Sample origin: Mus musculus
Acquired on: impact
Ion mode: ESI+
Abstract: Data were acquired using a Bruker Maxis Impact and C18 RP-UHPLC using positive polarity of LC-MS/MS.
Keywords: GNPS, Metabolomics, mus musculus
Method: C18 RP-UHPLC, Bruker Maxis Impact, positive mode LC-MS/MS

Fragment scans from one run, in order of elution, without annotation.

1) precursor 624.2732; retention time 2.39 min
peaks <- data.frame(mz = c(622.032, 540.008, 437.206, 350.137, 275.145, 274.141, 256.131, 187.073, 185.093, 177.088, 159.077, 157.098, 137.080, 136.076),
  intensity = c(52.0, 5.2, 7.4, 4.9, 13.4, 100.0, 4.8, 8.7, 26.1, 17.8, 8.5, 13.5, 6.0, 68.2))

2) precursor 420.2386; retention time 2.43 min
peaks <- data.frame(mz = c(240.136, 207.114, 200.141, 169.099, 147.078, 141.103, 137.080, 136.077, 130.051, 129.103, 119.050, 84.082, 84.045, 70.066),
  intensity = c(29.6, 10.0, 13.1, 26.1, 14.3, 16.2, 8.2, 100.0, 33.9, 91.3, 11.5, 14.2, 13.3, 9.7))

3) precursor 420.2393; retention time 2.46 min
peaks <- data.frame(mz = c(240.137, 207.114, 200.142, 169.099, 147.077, 141.103, 137.080, 136.077, 130.051, 129.103, 119.050, 84.082, 84.046, 70.066),
  intensity = c(27.8, 10.1, 11.2, 24.6, 11.9, 15.6, 9.5, 100.0, 34.4, 88.3, 10.9, 13.6, 13.1, 8.9))

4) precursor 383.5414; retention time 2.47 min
peaks <- data.frame(mz = c(269.117, 240.138, 182.082, 165.055, 157.100, 139.088, 136.078, 130.052, 129.103, 120.083, 110.073, 86.097, 84.082, 84.046),
  intensity = c(11.4, 11.2, 15.5, 16.6, 18.6, 10.5, 26.9, 11.9, 100.0, 22.7, 13.4, 39.1, 42.9, 11.7))

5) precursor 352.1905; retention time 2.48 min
peaks <- data.frame(mz = c(239.105, 193.099, 183.086, 182.083, 171.115, 166.059, 165.056, 147.045, 143.119, 137.080, 136.077, 123.045, 119.050, 86.097),
  intensity = c(24.7, 30.2, 7.0, 79.0, 5.8, 4.9, 57.0, 8.0, 9.3, 8.2, 100.0, 10.3, 6.5, 46.2))

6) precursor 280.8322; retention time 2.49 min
peaks <- data.frame(mz = c(251.153, 235.121, 233.142, 217.135, 197.167, 176.120, 166.062, 130.051, 129.104, 120.082, 110.072, 84.082, 84.046, 70.066),
  intensity = c(10.7, 10.3, 17.7, 15.9, 12.8, 11.8, 14.5, 33.5, 10.9, 47.3, 100.0, 31.6, 28.9, 15.6))

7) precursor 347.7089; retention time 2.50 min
peaks <- data.frame(mz = c(239.104, 193.100, 182.083, 165.056, 147.046, 143.119, 136.077, 129.104, 123.045, 120.083, 119.051, 110.072, 86.097, 84.082),
  intensity = c(12.2, 24.5, 69.1, 55.9, 4.7, 6.4, 100.0, 5.8, 13.9, 5.5, 8.3, 7.0, 50.8, 8.3))

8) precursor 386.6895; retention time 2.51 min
peaks <- data.frame(mz = c(379.213, 244.143, 228.119, 227.117, 209.106, 185.097, 182.083, 165.057, 157.099, 137.080, 136.077, 123.045, 119.051, 70.067),
  intensity = c(27.3, 57.6, 10.3, 100.0, 12.3, 9.4, 8.1, 18.0, 8.7, 6.9, 75.3, 8.3, 7.8, 7.0))

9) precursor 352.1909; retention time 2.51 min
peaks <- data.frame(mz = c(239.105, 193.099, 183.088, 182.083, 171.115, 165.056, 147.046, 143.119, 137.080, 136.077, 129.104, 123.045, 119.050, 86.097),
  intensity = c(18.3, 30.5, 7.5, 74.5, 6.1, 51.0, 8.4, 9.1, 10.1, 100.0, 6.6, 10.3, 4.4, 46.9))

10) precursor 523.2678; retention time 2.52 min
peaks <- data.frame(mz = c(358.140, 244.132, 243.113, 231.100, 226.121, 226.087, 218.125, 217.120, 209.057, 169.099, 132.078, 129.103, 86.098, 70.066),
  intensity = c(10.2, 7.8, 13.9, 6.0, 6.1, 8.5, 9.1, 100.0, 6.1, 10.1, 14.0, 14.5, 8.0, 8.6))

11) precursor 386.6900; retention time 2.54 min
peaks <- data.frame(mz = c(379.214, 244.144, 228.119, 227.117, 209.106, 185.097, 182.084, 165.057, 157.099, 137.081, 136.077, 123.046, 119.050, 70.067),
  intensity = c(26.4, 55.8, 11.4, 100.0, 13.1, 11.2, 8.7, 18.1, 8.8, 7.1, 76.1, 9.5, 9.5, 9.4))

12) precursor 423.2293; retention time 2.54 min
peaks <- data.frame(mz = c(293.119, 292.133, 247.111, 242.153, 225.126, 208.100, 182.084, 165.057, 152.109, 136.077, 131.119, 101.072, 86.098, 84.046),
  intensity = c(51.8, 97.9, 51.9, 23.7, 21.6, 40.3, 59.2, 22.0, 13.1, 50.9, 100.0, 12.4, 71.7, 11.5))

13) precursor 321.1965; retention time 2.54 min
peaks <- data.frame(mz = c(263.143, 251.153, 234.127, 233.143, 223.158, 178.136, 166.064, 129.103, 121.085, 120.082, 111.075, 110.072, 84.082, 70.067),
  intensity = c(15.2, 8.8, 9.7, 5.7, 7.1, 11.6, 16.9, 16.5, 8.6, 37.6, 9.9, 100.0, 34.1, 10.7))

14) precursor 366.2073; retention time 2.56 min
peaks <- data.frame(mz = c(253.122, 207.116, 185.131, 183.087, 182.084, 166.060, 165.057, 157.136, 147.046, 137.080, 136.077, 123.046, 119.051, 86.098),
  intensity = c(22.7, 6.3, 10.3, 8.1, 100.0, 5.0, 52.6, 44.0, 6.4, 6.5, 78.2, 10.1, 4.6, 65.7))

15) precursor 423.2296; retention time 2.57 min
peaks <- data.frame(mz = c(293.120, 292.133, 247.112, 208.100, 197.131, 182.084, 169.135, 165.057, 137.080, 136.077, 131.120, 129.104, 119.051, 86.098),
  intensity = c(17.5, 36.8, 18.5, 16.1, 8.7, 24.5, 12.2, 10.4, 8.5, 100.0, 36.8, 33.5, 9.8, 32.3))

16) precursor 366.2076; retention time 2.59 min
peaks <- data.frame(mz = c(253.122, 207.116, 185.131, 183.087, 182.083, 166.061, 165.057, 157.136, 147.045, 137.081, 136.077, 123.046, 119.050, 86.098),
  intensity = c(19.5, 6.5, 8.2, 8.4, 100.0, 4.4, 55.9, 37.8, 7.3, 5.2, 79.1, 8.1, 6.3, 84.4))

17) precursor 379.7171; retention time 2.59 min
peaks <- data.frame(mz = c(288.207, 271.180, 244.096, 216.100, 200.142, 199.073, 181.062, 175.121, 158.094, 157.063, 136.041, 116.072, 102.056, 86.098),
  intensity = c(63.4, 24.1, 13.5, 15.2, 26.5, 13.8, 12.7, 100.0, 17.5, 20.2, 12.5, 15.3, 18.3, 28.7))

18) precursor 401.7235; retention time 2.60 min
peaks <- data.frame(mz = c(357.218, 228.053, 224.179, 214.193, 197.167, 185.059, 148.063, 136.041, 130.051, 129.104, 102.057, 86.098, 84.083, 84.045),
  intensity = c(27.4, 20.1, 21.0, 32.3, 65.8, 30.6, 28.8, 36.3, 29.2, 100.0, 21.8, 51.9, 65.6, 31.8))

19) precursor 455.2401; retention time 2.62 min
peaks <- data.frame(mz = c(391.200, 373.180, 321.161, 240.138, 239.154, 217.085, 189.090, 175.122, 157.100, 131.120, 129.104, 86.098, 84.082, 70.067),
  intensity = c(52.0, 34.1, 47.6, 61.8, 41.2, 27.9, 36.2, 23.1, 23.1, 26.7, 100.0, 54.5, 33.3, 23.2))

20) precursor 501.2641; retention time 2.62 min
peaks <- data.frame(mz = c(328.169, 258.112, 257.165, 240.137, 239.154, 230.117, 201.108, 200.106, 189.126, 183.079, 171.079, 129.103, 116.073, 86.099),
  intensity = c(38.3, 59.7, 42.5, 92.2, 61.4, 100.0, 56.9, 92.9, 44.8, 49.7, 36.7, 87.2, 54.2, 73.4))

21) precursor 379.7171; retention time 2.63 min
peaks <- data.frame(mz = c(324.158, 282.150, 227.106, 217.086, 199.111, 195.116, 185.095, 171.079, 157.100, 136.078, 136.041, 129.104, 86.098, 70.067),
  intensity = c(25.4, 19.9, 67.5, 19.8, 59.5, 22.3, 54.8, 16.4, 100.0, 18.5, 16.7, 24.9, 23.3, 30.1))

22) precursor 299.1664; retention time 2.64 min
peaks <- data.frame(mz = c(288.158, 287.155, 245.133, 228.106, 185.106, 166.089, 157.111, 140.084, 121.086, 120.083, 112.089, 103.056, 84.046, 70.067),
  intensity = c(3.7, 21.9, 4.7, 4.8, 4.6, 4.8, 8.1, 4.1, 8.9, 100.0, 7.8, 16.3, 3.6, 4.5))

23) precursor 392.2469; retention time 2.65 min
peaks <- data.frame(mz = c(367.214, 268.176, 240.138, 239.118, 211.123, 197.132, 169.137, 132.104, 129.105, 129.068, 128.084, 86.098, 84.082, 84.046),
  intensity = c(18.0, 37.8, 35.3, 38.1, 37.9, 24.2, 53.3, 41.2, 100.0, 29.0, 20.1, 21.3, 16.9, 22.2))

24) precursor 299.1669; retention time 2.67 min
peaks <- data.frame(mz = c(287.156, 245.133, 228.107, 185.107, 166.090, 157.111, 140.085, 121.086, 120.083, 115.089, 112.089, 103.056, 84.046, 70.067),
  intensity = c(16.8, 4.2, 4.4, 4.2, 4.0, 6.3, 3.4, 8.5, 100.0, 3.2, 7.3, 17.3, 3.9, 5.3))

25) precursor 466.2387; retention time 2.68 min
peaks <- data.frame(mz = c(296.130, 286.146, 279.103, 262.076, 250.123, 237.092, 216.070, 182.085, 171.116, 165.058, 144.124, 143.121, 136.078, 86.098),
  intensity = c(12.2, 9.1, 19.3, 36.1, 9.9, 29.8, 33.7, 16.2, 33.2, 16.4, 9.5, 100.0, 26.4, 16.9))

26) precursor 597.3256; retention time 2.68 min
peaks <- data.frame(mz = c(597.325, 451.257, 450.254, 433.228, 416.203, 415.217, 322.194, 304.183, 294.151, 288.159, 287.156, 277.124, 276.140, 120.083),
  intensity = c(100.0, 5.8, 22.4, 9.0, 3.3, 3.4, 4.0, 11.7, 4.6, 4.4, 25.1, 7.3, 6.9, 9.1))

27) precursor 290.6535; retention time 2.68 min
peaks <- data.frame(mz = c(268.150, 245.134, 186.096, 157.112, 140.086, 130.066, 129.106, 121.086, 120.082, 112.090, 104.057, 103.056, 84.083, 70.066),
  intensity = c(4.1, 3.5, 3.2, 8.6, 5.0, 2.8, 8.7, 10.0, 100.0, 8.8, 3.7, 23.6, 8.4, 8.5))

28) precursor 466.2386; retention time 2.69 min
peaks <- data.frame(mz = c(296.130, 279.103, 262.076, 237.092, 216.070, 191.085, 182.085, 171.116, 165.058, 144.123, 143.120, 136.078, 87.057, 86.099),
  intensity = c(8.8, 15.6, 31.8, 26.5, 32.1, 8.7, 15.2, 25.2, 17.3, 8.5, 100.0, 26.4, 12.3, 20.5))

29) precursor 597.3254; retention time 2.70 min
peaks <- data.frame(mz = c(597.325, 451.257, 450.254, 433.228, 416.204, 322.194, 304.183, 294.150, 288.158, 287.156, 277.124, 276.140, 245.133, 120.083),
  intensity = c(100.0, 5.5, 23.6, 10.1, 3.8, 4.4, 11.3, 5.2, 5.0, 28.1, 8.5, 7.2, 3.8, 11.0))

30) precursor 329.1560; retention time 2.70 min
peaks <- data.frame(mz = c(230.163, 229.159, 146.063, 137.081, 136.078, 129.104, 120.083, 119.051, 118.067, 91.056, 84.083, 70.067),
  intensity = c(5.3, 29.8, 2.1, 6.9, 100.0, 4.0, 11.9, 14.1, 2.1, 11.3, 3.1, 4.9))

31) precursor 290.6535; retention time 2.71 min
peaks <- data.frame(mz = c(244.169, 241.127, 240.139, 147.115, 136.083, 130.088, 129.105, 121.086, 120.084, 112.088, 110.073, 103.056, 84.082, 70.067),
  intensity = c(13.3, 8.4, 10.8, 18.1, 8.5, 12.9, 51.3, 14.8, 100.0, 7.9, 12.5, 20.1, 56.7, 15.9))

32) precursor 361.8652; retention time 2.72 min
peaks <- data.frame(mz = c(354.185, 226.124, 226.087, 217.138, 198.091, 181.064, 176.122, 130.052, 129.105, 120.083, 110.073, 84.083, 84.046, 70.067),
  intensity = c(12.3, 20.5, 19.8, 38.0, 20.7, 18.1, 36.0, 66.4, 70.8, 43.0, 100.0, 19.5, 50.4, 20.0))

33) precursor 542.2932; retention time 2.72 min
peaks <- data.frame(mz = c(533.785, 533.286, 467.272, 462.244, 411.229, 316.172, 245.134, 218.117, 217.138, 147.079, 130.053, 129.104, 120.083, 110.074),
  intensity = c(36.6, 28.7, 29.9, 45.6, 43.3, 34.4, 52.1, 60.4, 100.0, 94.5, 56.5, 68.2, 33.9, 50.2))

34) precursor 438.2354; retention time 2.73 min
peaks <- data.frame(mz = c(411.729, 411.228, 354.186, 245.134, 217.138, 147.079, 136.078, 130.052, 129.105, 120.084, 110.073, 101.073, 84.082, 84.046),
  intensity = c(24.5, 26.0, 23.4, 27.3, 83.6, 36.6, 30.9, 100.0, 85.9, 46.9, 79.1, 28.4, 23.3, 72.2))

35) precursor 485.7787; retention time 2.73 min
peaks <- data.frame(mz = c(368.238, 231.099, 229.124, 211.149, 203.106, 183.153, 175.121, 147.078, 136.078, 129.105, 110.073, 86.099, 84.083, 70.068),
  intensity = c(26.0, 31.4, 25.4, 25.4, 44.2, 64.0, 25.9, 25.3, 29.7, 100.0, 25.9, 75.0, 28.4, 24.8))

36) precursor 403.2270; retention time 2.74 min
peaks <- data.frame(mz = c(288.209, 257.155, 256.170, 240.103, 197.132, 195.080, 167.083, 147.079, 146.120, 129.104, 129.069, 102.057, 86.099, 84.046),
  intensity = c(14.0, 30.1, 29.4, 19.6, 39.9, 18.9, 13.0, 22.3, 43.2, 23.5, 100.0, 39.0, 21.6, 39.9))

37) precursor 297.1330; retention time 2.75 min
peaks <- data.frame(mz = c(287.156, 232.103, 175.090, 166.090, 157.111, 129.104, 121.087, 120.083, 112.089, 104.055, 103.056, 91.056, 84.083, 61.013),
  intensity = c(7.4, 3.6, 5.0, 9.3, 4.2, 4.2, 7.2, 100.0, 4.2, 25.7, 12.3, 3.3, 3.4, 7.0))

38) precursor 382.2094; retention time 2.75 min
peaks <- data.frame(mz = c(314.104, 310.184, 199.076, 171.079, 155.086, 144.068, 136.078, 129.105, 127.089, 120.083, 110.073, 86.098, 84.083, 72.083),
  intensity = c(10.5, 10.3, 23.2, 10.4, 13.5, 20.6, 78.6, 100.0, 12.1, 12.4, 19.4, 28.1, 34.0, 16.1))

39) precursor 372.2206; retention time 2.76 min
peaks <- data.frame(mz = c(257.155, 243.141, 213.128, 211.149, 197.131, 132.104, 129.105, 120.084, 116.073, 110.074, 86.098, 84.083, 84.046, 70.067),
  intensity = c(72.1, 24.6, 100.0, 14.1, 21.1, 22.9, 50.8, 21.2, 35.6, 31.2, 23.4, 14.2, 18.0, 37.8))

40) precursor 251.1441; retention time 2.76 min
peaks <- data.frame(mz = c(197.166, 180.105, 176.121, 152.149, 139.090, 129.105, 121.086, 121.069, 120.083, 110.073, 103.056, 86.099, 84.083, 84.046),
  intensity = c(3.8, 8.4, 3.9, 5.8, 3.8, 28.0, 13.1, 3.5, 100.0, 23.0, 15.0, 9.3, 26.5, 8.4))

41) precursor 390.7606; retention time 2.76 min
peaks <- data.frame(mz = c(373.234, 372.231, 337.194, 275.177, 258.151, 257.166, 226.124, 198.127, 185.169, 169.137, 129.105, 115.089, 86.098, 70.067),
  intensity = c(19.8, 100.0, 29.8, 30.1, 67.9, 40.4, 51.5, 27.9, 36.9, 51.0, 66.7, 32.3, 34.1, 23.6))

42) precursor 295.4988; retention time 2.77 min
peaks <- data.frame(mz = c(226.123, 209.097, 181.065, 176.122, 166.065, 129.105, 120.083, 111.076, 110.073, 103.056, 86.099, 84.083, 84.047, 70.067),
  intensity = c(14.1, 6.2, 11.3, 30.0, 5.7, 58.3, 55.0, 5.9, 100.0, 12.4, 8.5, 30.7, 15.4, 14.7))

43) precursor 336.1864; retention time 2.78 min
peaks <- data.frame(mz = c(320.178, 293.185, 292.183, 275.156, 233.134, 188.111, 182.085, 165.058, 157.112, 137.082, 136.078, 123.046, 119.051, 112.089),
  intensity = c(21.8, 7.1, 45.9, 33.7, 19.7, 9.6, 17.0, 28.5, 21.5, 8.8, 100.0, 15.4, 13.7, 15.6))

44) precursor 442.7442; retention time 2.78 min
peaks <- data.frame(mz = c(354.184, 264.146, 263.145, 226.124, 226.087, 198.091, 176.122, 166.065, 129.105, 120.083, 110.074, 84.083, 84.046, 70.067),
  intensity = c(20.7, 17.9, 93.8, 25.2, 22.3, 23.9, 24.0, 19.0, 100.0, 26.2, 87.4, 18.8, 23.5, 18.6))

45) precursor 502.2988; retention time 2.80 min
peaks <- data.frame(mz = c(371.201, 260.167, 258.115, 244.143, 243.140, 242.156, 240.104, 215.144, 197.133, 132.105, 129.069, 102.057, 101.073, 86.099),
  intensity = c(16.2, 27.3, 11.4, 15.0, 100.0, 85.4, 24.7, 47.4, 34.2, 23.8, 14.4, 11.7, 15.0, 20.8))

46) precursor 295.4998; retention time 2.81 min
peaks <- data.frame(mz = c(176.121, 156.080, 136.081, 130.112, 129.106, 121.087, 120.082, 110.074, 104.055, 103.057, 86.099, 84.083, 84.047, 70.068),
  intensity = c(25.1, 9.1, 11.8, 7.3, 50.7, 12.2, 64.6, 100.0, 7.5, 12.4, 17.7, 47.6, 18.2, 15.6))

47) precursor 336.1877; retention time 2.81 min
peaks <- data.frame(mz = c(320.184, 292.183, 275.157, 165.058, 157.112, 137.081, 136.078, 129.104, 120.084, 119.051, 112.090, 110.073, 86.099, 84.083),
  intensity = c(20.3, 35.4, 21.9, 34.4, 24.1, 17.2, 100.0, 36.9, 19.0, 19.2, 22.3, 22.7, 26.5, 23.2))

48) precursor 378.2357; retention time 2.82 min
peaks <- data.frame(mz = c(355.184, 243.093, 231.129, 216.104, 197.169, 186.128, 156.080, 136.080, 129.105, 120.084, 112.090, 110.073, 86.099, 84.083),
  intensity = c(7.6, 18.7, 10.3, 10.0, 9.1, 8.3, 13.6, 27.1, 100.0, 63.4, 9.0, 26.7, 20.1, 52.8))

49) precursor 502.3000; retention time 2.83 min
peaks <- data.frame(mz = c(371.202, 260.167, 244.144, 243.141, 242.156, 240.104, 215.145, 197.134, 132.105, 129.069, 102.058, 101.074, 86.099, 84.047),
  intensity = c(14.4, 25.5, 14.4, 100.0, 86.5, 24.0, 50.0, 40.0, 26.9, 16.7, 15.2, 19.1, 28.0, 15.0))

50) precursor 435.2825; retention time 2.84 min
peaks <- data.frame(mz = c(435.282, 322.195, 306.172, 305.169, 289.214, 288.210, 271.184, 270.200, 263.147, 253.172, 185.109, 175.123, 115.089, 86.099),
  intensity = c(72.1, 7.8, 7.2, 33.1, 13.7, 100.0, 8.9, 8.9, 7.4, 40.2, 8.9, 22.9, 8.0, 13.8))

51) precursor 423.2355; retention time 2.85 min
peaks <- data.frame(mz = c(292.137, 275.110, 258.083, 243.142, 242.157, 202.092, 197.134, 181.102, 147.048, 137.083, 136.079, 132.105, 119.052, 91.057),
  intensity = c(4.2, 2.8, 4.2, 10.7, 17.7, 4.8, 8.7, 24.4, 6.8, 10.4, 100.0, 6.2, 5.5, 2.6))

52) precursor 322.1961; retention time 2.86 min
peaks <- data.frame(mz = c(322.196, 305.168, 253.174, 211.158, 175.124, 136.079, 129.106, 120.084, 115.089, 112.090, 110.074, 86.099, 84.083, 70.068),
  intensity = c(59.2, 45.3, 98.3, 50.0, 100.0, 43.0, 47.9, 79.4, 31.5, 70.7, 42.3, 33.3, 31.5, 86.4))

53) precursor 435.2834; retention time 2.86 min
peaks <- data.frame(mz = c(435.284, 305.170, 289.214, 288.210, 271.186, 253.173, 185.109, 175.124, 136.079, 129.106, 120.083, 115.090, 110.074, 86.099),
  intensity = c(72.8, 32.8, 15.6, 100.0, 9.2, 38.6, 10.9, 27.9, 15.1, 14.4, 18.7, 9.9, 11.3, 20.9))

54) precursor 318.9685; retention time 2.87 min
peaks <- data.frame(mz = c(270.200, 253.173, 225.177, 185.107, 136.079, 130.054, 129.106, 120.084, 112.089, 110.074, 86.099, 84.083, 84.047, 70.068),
  intensity = c(14.7, 46.6, 19.7, 18.8, 29.3, 14.9, 100.0, 53.5, 15.3, 18.2, 24.4, 50.5, 14.2, 22.0))

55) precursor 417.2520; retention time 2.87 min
peaks <- data.frame(mz = c(382.267, 271.195, 254.166, 251.163, 246.171, 231.130, 183.154, 136.079, 129.105, 110.074, 86.098, 84.083, 84.047, 70.067),
  intensity = c(15.7, 20.5, 15.9, 24.1, 23.2, 100.0, 23.9, 40.1, 67.4, 86.3, 21.4, 24.0, 23.5, 22.1))

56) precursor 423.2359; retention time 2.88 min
peaks <- data.frame(mz = c(292.138, 258.083, 243.142, 242.157, 202.092, 197.134, 182.106, 181.102, 147.048, 137.083, 136.079, 132.105, 119.052, 91.057),
  intensity = c(3.1, 4.0, 9.5, 16.7, 4.9, 8.4, 2.4, 21.9, 7.0, 9.8, 100.0, 6.9, 5.5, 3.1))

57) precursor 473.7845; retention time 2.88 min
peaks <- data.frame(mz = c(399.271, 292.137, 268.174, 240.141, 239.157, 197.134, 181.102, 169.138, 147.048, 137.082, 136.079, 132.105, 129.106, 119.052),
  intensity = c(8.9, 8.7, 8.7, 12.4, 9.5, 11.8, 19.2, 19.5, 8.9, 10.6, 100.0, 9.2, 21.6, 7.7))

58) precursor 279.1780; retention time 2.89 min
peaks <- data.frame(mz = c(166.091, 149.063, 136.081, 132.086, 131.052, 129.106, 121.089, 120.084, 110.074, 107.051, 103.058, 87.101, 86.099, 69.073),
  intensity = c(10.9, 2.2, 2.5, 3.8, 3.9, 3.4, 5.3, 66.2, 5.3, 3.7, 2.9, 3.0, 100.0, 5.1))

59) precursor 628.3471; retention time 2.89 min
peaks <- data.frame(mz = c(401.214, 327.212, 303.146, 302.143, 229.143, 228.141, 211.113, 205.088, 200.145, 183.118, 155.086, 129.105, 86.099, 70.068),
  intensity = c(8.2, 5.3, 14.4, 100.0, 6.0, 48.6, 7.0, 5.3, 5.8, 4.7, 11.7, 2.9, 4.6, 3.6))

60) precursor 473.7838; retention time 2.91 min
peaks <- data.frame(mz = c(399.271, 292.137, 268.174, 240.141, 239.157, 197.134, 181.102, 169.138, 147.048, 137.083, 136.079, 132.105, 129.105, 119.052),
  intensity = c(7.0, 7.3, 7.5, 12.1, 9.7, 10.6, 17.0, 19.4, 7.9, 11.1, 100.0, 9.5, 23.1, 7.3))

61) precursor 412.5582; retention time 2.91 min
peaks <- data.frame(mz = c(373.184, 356.159, 275.158, 269.131, 240.142, 231.130, 217.087, 189.092, 136.079, 129.105, 112.089, 110.074, 84.083, 70.068),
  intensity = c(81.8, 57.4, 27.1, 32.4, 42.3, 28.6, 44.7, 53.9, 94.5, 83.7, 34.9, 36.1, 100.0, 48.5))

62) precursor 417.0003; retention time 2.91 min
peaks <- data.frame(mz = c(382.266, 365.236, 271.194, 254.166, 251.162, 246.170, 231.130, 183.154, 148.064, 130.053, 129.105, 110.074, 84.047, 70.067),
  intensity = c(19.3, 18.9, 19.6, 20.8, 25.5, 28.4, 100.0, 22.2, 18.5, 18.9, 36.7, 92.3, 20.9, 28.5))

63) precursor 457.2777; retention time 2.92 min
peaks <- data.frame(mz = c(326.180, 227.109, 215.144, 201.129, 200.117, 199.113, 183.119, 136.079, 129.106, 120.084, 110.075, 86.099, 84.084, 70.067),
  intensity = c(18.8, 97.0, 32.8, 35.1, 10.8, 100.0, 13.5, 38.3, 58.3, 25.4, 39.6, 29.6, 18.1, 24.8))

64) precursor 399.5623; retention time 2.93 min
peaks <- data.frame(mz = c(244.135, 235.125, 226.125, 217.139, 176.123, 131.121, 130.053, 129.105, 120.084, 110.074, 86.099, 84.083, 84.047, 70.068),
  intensity = c(20.7, 22.1, 25.0, 57.5, 30.8, 33.2, 85.2, 100.0, 64.6, 81.9, 44.9, 33.5, 49.1, 24.3))

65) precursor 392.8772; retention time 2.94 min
peaks <- data.frame(mz = c(377.202, 310.184, 274.161, 266.168, 240.136, 226.161, 226.136, 217.139, 136.079, 129.105, 120.083, 110.074, 84.083, 70.067),
  intensity = c(18.9, 19.4, 9.7, 15.6, 9.6, 25.9, 10.8, 13.5, 23.0, 92.2, 20.9, 100.0, 25.7, 16.7))

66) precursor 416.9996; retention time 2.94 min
peaks <- data.frame(mz = c(382.265, 365.237, 271.195, 254.167, 251.162, 246.170, 238.171, 231.129, 183.153, 129.105, 110.074, 84.083, 84.047, 70.067),
  intensity = c(18.7, 15.3, 18.6, 17.0, 31.0, 30.7, 17.7, 100.0, 20.9, 39.5, 85.1, 15.7, 28.0, 30.9))

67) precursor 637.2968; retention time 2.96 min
peaks <- data.frame(mz = c(421.218, 351.182, 350.179, 332.168, 312.126, 288.125, 253.124, 217.087, 189.091, 185.096, 169.101, 166.090, 157.101, 70.067),
  intensity = c(15.2, 22.3, 100.0, 6.5, 7.2, 16.5, 29.8, 48.3, 13.4, 36.1, 7.5, 5.7, 20.3, 7.3))

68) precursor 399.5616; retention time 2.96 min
peaks <- data.frame(mz = c(253.171, 226.124, 217.139, 176.123, 136.078, 131.120, 130.053, 129.105, 120.083, 110.074, 86.099, 84.083, 84.047, 70.067),
  intensity = c(13.2, 11.1, 19.9, 13.0, 12.4, 10.8, 32.1, 100.0, 61.7, 44.9, 30.5, 36.8, 25.2, 15.3))

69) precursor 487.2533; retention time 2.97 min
peaks <- data.frame(mz = c(407.201, 390.175, 293.122, 292.136, 240.140, 239.156, 226.124, 182.085, 181.101, 147.047, 137.082, 136.079, 129.105, 119.052),
  intensity = c(13.5, 12.6, 6.9, 14.0, 8.1, 6.2, 12.2, 6.8, 15.1, 10.8, 10.7, 100.0, 24.0, 8.5))

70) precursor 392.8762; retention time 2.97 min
peaks <- data.frame(mz = c(310.183, 226.158, 217.141, 188.075, 155.092, 136.079, 129.105, 120.083, 112.088, 110.074, 102.058, 86.099, 84.082, 70.068),
  intensity = c(11.2, 18.1, 14.0, 16.3, 11.5, 35.1, 100.0, 66.6, 9.8, 88.7, 9.4, 13.5, 40.7, 16.8))

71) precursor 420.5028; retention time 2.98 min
peaks <- data.frame(mz = c(382.266, 365.236, 271.193, 254.168, 251.162, 246.169, 232.132, 231.130, 183.154, 144.068, 129.105, 110.074, 84.047, 70.067),
  intensity = c(17.9, 19.3, 18.9, 19.1, 27.5, 31.4, 20.1, 100.0, 24.7, 32.4, 36.1, 89.6, 31.3, 25.1))

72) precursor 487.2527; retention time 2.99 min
peaks <- data.frame(mz = c(407.201, 390.175, 293.121, 292.135, 240.140, 239.155, 226.124, 182.086, 181.101, 147.047, 137.082, 136.078, 129.105, 119.052),
  intensity = c(10.7, 11.4, 6.4, 12.8, 7.9, 6.5, 10.7, 6.6, 14.7, 10.2, 10.5, 100.0, 22.3, 9.6))

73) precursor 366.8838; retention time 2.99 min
peaks <- data.frame(mz = c(355.207, 284.146, 272.181, 256.150, 244.171, 159.095, 136.078, 130.068, 129.105, 127.089, 125.073, 120.083, 84.083, 70.067),
  intensity = c(17.6, 46.8, 17.7, 42.4, 25.9, 49.2, 25.8, 20.2, 100.0, 24.8, 23.9, 16.8, 36.2, 22.9))

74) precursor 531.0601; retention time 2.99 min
peaks <- data.frame(mz = c(519.324, 491.331, 355.169, 262.108, 231.129, 226.124, 185.169, 185.060, 156.080, 148.063, 130.052, 129.105, 110.073, 86.098),
  intensity = c(57.1, 30.5, 32.5, 29.6, 60.9, 43.8, 33.2, 29.7, 76.2, 32.1, 32.4, 58.5, 100.0, 59.1))

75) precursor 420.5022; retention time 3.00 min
peaks <- data.frame(mz = c(382.264, 335.226, 271.193, 254.165, 251.161, 246.169, 231.129, 183.152, 144.069, 129.105, 112.089, 110.074, 84.046, 70.067),
  intensity = c(17.4, 16.3, 19.3, 22.1, 22.3, 30.0, 100.0, 21.7, 27.0, 35.4, 19.6, 95.6, 30.2, 25.9))

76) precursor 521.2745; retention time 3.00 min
peaks <- data.frame(mz = c(229.122, 217.086, 215.144, 201.126, 188.152, 187.148, 187.112, 156.080, 136.079, 129.104, 120.083, 110.074, 86.099, 84.083),
  intensity = c(9.0, 13.5, 13.6, 7.9, 11.6, 100.0, 8.9, 40.8, 17.4, 44.1, 13.5, 29.1, 22.0, 18.0))

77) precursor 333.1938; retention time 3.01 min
peaks <- data.frame(mz = c(263.144, 231.130, 226.123, 198.091, 181.064, 176.122, 166.064, 129.105, 120.083, 110.073, 86.098, 84.083, 84.047, 70.067),
  intensity = c(22.3, 11.5, 17.2, 12.4, 13.3, 38.1, 10.2, 62.5, 20.3, 100.0, 25.8, 20.4, 17.6, 19.3))

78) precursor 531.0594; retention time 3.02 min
peaks <- data.frame(mz = c(519.325, 491.327, 488.809, 355.168, 262.108, 251.161, 245.082, 231.129, 228.055, 226.123, 148.063, 129.105, 110.073, 86.098),
  intensity = c(87.8, 45.4, 43.7, 46.5, 47.3, 46.5, 46.4, 100.0, 44.1, 77.1, 50.6, 68.1, 95.3, 62.7))

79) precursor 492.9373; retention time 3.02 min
peaks <- data.frame(mz = c(484.214, 373.183, 356.163, 240.139, 239.154, 189.091, 159.095, 146.121, 136.078, 129.104, 120.083, 110.073, 86.099, 84.083),
  intensity = c(16.8, 13.4, 12.6, 26.6, 18.5, 14.6, 17.6, 15.9, 40.5, 100.0, 16.3, 29.4, 39.4, 22.0))

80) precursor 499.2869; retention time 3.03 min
peaks <- data.frame(mz = c(263.144, 226.124, 215.143, 211.147, 183.153, 161.095, 131.120, 129.105, 120.083, 110.073, 86.098, 84.083, 84.046, 70.067),
  intensity = c(60.1, 18.0, 28.1, 26.1, 29.6, 26.0, 23.2, 100.0, 26.5, 76.7, 56.3, 28.8, 17.2, 20.8))

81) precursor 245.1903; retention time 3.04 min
peaks <- data.frame(mz = c(147.121, 146.120, 120.082, 87.101, 86.098, 72.082),
  intensity = c(3.7, 91.4, 4.3, 3.6, 100.0, 73.9))

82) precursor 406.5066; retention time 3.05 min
peaks <- data.frame(mz = c(355.179, 268.145, 240.140, 216.102, 197.168, 144.067, 136.078, 132.104, 130.107, 129.104, 120.083, 110.073, 86.098, 84.082),
  intensity = c(10.1, 8.4, 7.6, 10.5, 8.6, 7.3, 15.1, 10.3, 7.7, 100.0, 58.6, 9.2, 24.6, 58.3))

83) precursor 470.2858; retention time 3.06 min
peaks <- data.frame(mz = c(422.270, 251.160, 246.168, 231.128, 226.123, 183.152, 132.104, 129.104, 115.089, 110.073, 102.057, 86.098, 84.046, 70.068),
  intensity = c(21.1, 35.0, 27.2, 100.0, 30.5, 26.7, 25.8, 61.8, 24.6, 74.1, 23.9, 34.4, 25.4, 23.8))

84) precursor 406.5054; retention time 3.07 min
peaks <- data.frame(mz = c(372.203, 355.178, 275.153, 268.144, 240.140, 216.101, 197.168, 136.078, 132.104, 130.106, 129.104, 120.082, 86.098, 84.082),
  intensity = c(8.2, 12.0, 8.2, 10.3, 10.3, 11.1, 11.1, 21.9, 11.8, 8.5, 100.0, 70.5, 31.7, 69.2))

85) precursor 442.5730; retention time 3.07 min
peaks <- data.frame(mz = c(244.132, 226.122, 217.137, 215.142, 197.132, 147.079, 130.052, 129.104, 120.082, 110.073, 102.056, 101.072, 86.098, 84.046),
  intensity = c(28.1, 30.3, 84.6, 74.8, 67.8, 29.5, 100.0, 73.4, 42.3, 95.6, 25.9, 28.8, 33.4, 63.0))

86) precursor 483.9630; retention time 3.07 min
peaks <- data.frame(mz = c(407.235, 310.181, 266.164, 240.138, 231.128, 226.158, 216.138, 147.078, 136.078, 130.107, 130.052, 129.104, 110.073, 84.082),
  intensity = c(8.0, 7.5, 5.8, 6.6, 8.3, 17.3, 10.1, 9.9, 6.3, 6.7, 11.9, 100.0, 7.4, 13.6))

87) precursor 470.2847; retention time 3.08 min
peaks <- data.frame(mz = c(422.271, 382.261, 365.237, 251.158, 246.169, 231.127, 226.122, 183.152, 132.105, 129.104, 115.088, 110.073, 86.098, 84.046),
  intensity = c(20.0, 20.9, 20.9, 34.2, 25.0, 100.0, 29.6, 20.2, 21.9, 48.9, 24.3, 68.3, 28.2, 27.7))

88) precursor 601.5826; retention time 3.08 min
peaks <- data.frame(mz = c(407.235, 315.207, 310.181, 266.166, 231.127, 226.158, 217.138, 216.138, 157.099, 136.078, 130.107, 129.104, 110.073, 84.082),
  intensity = c(14.6, 5.9, 9.4, 6.8, 6.1, 30.9, 6.6, 18.4, 8.2, 6.9, 8.4, 100.0, 5.8, 7.8))

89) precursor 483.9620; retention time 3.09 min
peaks <- data.frame(mz = c(407.234, 310.180, 240.138, 231.127, 226.158, 216.137, 147.078, 136.077, 130.107, 130.051, 129.104, 110.073, 84.082, 70.067),
  intensity = c(6.8, 7.6, 7.9, 7.8, 16.1, 8.4, 13.8, 5.6, 7.2, 14.4, 100.0, 7.6, 14.2, 5.5))

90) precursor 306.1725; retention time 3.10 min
peaks <- data.frame(mz = c(287.154, 228.105, 185.105, 180.105, 157.110, 140.083, 129.103, 121.086, 120.082, 112.089, 103.056, 84.083, 84.046, 70.067),
  intensity = c(17.9, 3.8, 5.1, 4.2, 6.1, 4.1, 8.0, 8.5, 100.0, 7.1, 14.6, 3.9, 4.8, 4.7))

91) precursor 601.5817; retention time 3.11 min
peaks <- data.frame(mz = c(407.235, 358.141, 310.180, 244.096, 231.127, 227.159, 226.158, 217.138, 216.138, 157.099, 136.077, 130.107, 129.104, 84.082),
  intensity = c(14.8, 7.1, 9.2, 7.5, 6.1, 6.1, 35.8, 7.7, 20.1, 7.0, 7.6, 7.8, 100.0, 8.6))
